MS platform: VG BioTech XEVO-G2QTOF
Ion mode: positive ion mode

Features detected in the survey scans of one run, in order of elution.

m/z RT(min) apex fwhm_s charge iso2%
289.182 10.97 1.9e2 12 - -
225.148 10.97 1.5e2 11 - -
391.280 10.98 4.2e2 14 - -
110.020 10.98 3.8e2 14 - -
179.068 10.98 2.7e2 7 - -
163.109 10.98 2.7e2 10 - -
658.512 10.98 2.0e2 9 - -
279.156 10.98 2.0e2 10 - -
548.367 10.98 1.8e2 12 - -
341.216 10.98 1.6e2 11 - -
702.551 10.98 1.5e2 12 - -
634.451 10.98 1.5e2 7 - -
297.232 11.00 2.2e2 7 - -
269.246 11.00 1.8e2 8 - -
88.075 11.00 1.6e2 12 - -
422.391 11.00 1.4e2 11 - -
371.252 11.01 2.9e2 13 - -
394.353 11.01 2.1e2 7 - -
114.091 11.01 1.7e2 8 - -
309.229 11.01 1.6e2 14 - -
777.262 11.03 4.9e2 5 - -
356.349 11.03 3.8e2 6 - -
195.124 11.03 2.3e2 6 - -
251.181 11.03 2.0e2 13 - -
86.078 11.03 1.4e2 23 - -
587.326 11.03 1.2e2 20 - -
279.096 11.06 2.4e2 28 - -
509.181 11.06 2.2e2 5 - -
207.164 11.06 2.1e2 8 - -
293.208 11.06 2.0e2 11 - -
283.173 11.06 1.7e2 9 - -
611.294 11.06 1.6e2 8 - -
723.466 11.06 1.5e2 8 - -
235.135 11.06 1.4e2 16 - -
611.305 11.07 3.0e2 8 - -
271.272 11.07 1.7e2 7 - -
311.221 11.07 1.5e2 9 - -
187.128 11.09 3.2e2 9 - -
112.088 11.09 2.6e2 23 - -
100.075 11.09 1.9e2 17 - -
623.249 11.10 3.4e2 7 - -
236.141 11.10 2.6e2 10 - -
279.238 11.10 2.2e2 11 - -
170.092 11.10 1.4e2 12 - -
245.116 11.11 3.6e2 10 - -
315.249 11.11 2.9e2 7 - -
624.277 11.11 2.7e2 6 - -
265.251 11.11 2.6e2 3 - -
191.957 11.11 2.0e2 9 - -
195.127 11.11 1.8e2 8 - -
279.101 11.11 1.6e2 11 - -
610.277 11.13 2.6e2 5 - -
240.150 11.13 1.4e2 9 - -
608.266 11.13 1.2e2 7 - -
469.262 11.14 2.2e2 8 - -
200.164 11.14 1.8e2 13 - -
282.223 11.15 4.6e2 6 - -
143.126 11.15 4.2e2 21 - -
504.289 11.15 2.2e2 8 - -
335.202 11.15 2.1e2 14 - -
184.982 11.15 1.7e2 5 - -
251.186 11.19 3.7e2 8 - -
142.097 11.19 3.6e2 11 - -
169.086 11.19 3.2e2 16 - -
672.522 11.19 2.9e2 5 - -
295.229 11.19 2.4e2 20 - -
649.433 11.19 2.0e2 5 - -
628.504 11.19 1.7e2 9 - -
70.066 11.19 1.6e2 8 - -
60.044 11.19 1.5e2 8 - -
354.405 11.20 3.9e2 6 - -
102.091 11.20 2.0e2 7 - -
623.277 11.20 1.9e2 5 - -
284.332 11.20 1.5e2 16 - -
103.955 11.20 1.4e2 20 - -
391.286 11.21 3.2e2 4 - -
584.472 11.21 1.3e2 10 - -
289.138 11.23 2.7e2 8 - -
200.167 11.23 2.3e2 2 - -
605.401 11.23 2.0e2 8 - -
639.344 11.23 1.5e2 5 - -
526.225 11.23 1.3e2 11 - -
452.399 11.23 1.3e2 6 - -
381.243 11.24 3.6e2 8 - -
112.085 11.24 3.0e2 7 - -
226.179 11.24 2.9e2 4 - -
228.198 11.24 2.0e2 6 - -
268.079 11.24 1.7e2 8 - -
293.210 11.24 1.6e2 6 - -
136.022 11.25 2.3e2 4 - -
163.111 11.25 2.0e2 15 - -
140.105 11.25 2.0e2 11 - -
184.980 11.25 1.9e2 7 - -
202.180 11.27 2.8e2 10 - -
240.161 11.28 2.3e2 13 - -
102.077 11.28 2.0e2 7 - -
503.334 11.28 2.0e2 8 - -
184.985 11.28 1.8e2 12 - -
363.154 11.28 1.4e2 9 - -
242.285 11.32 3.0e2 9 - -
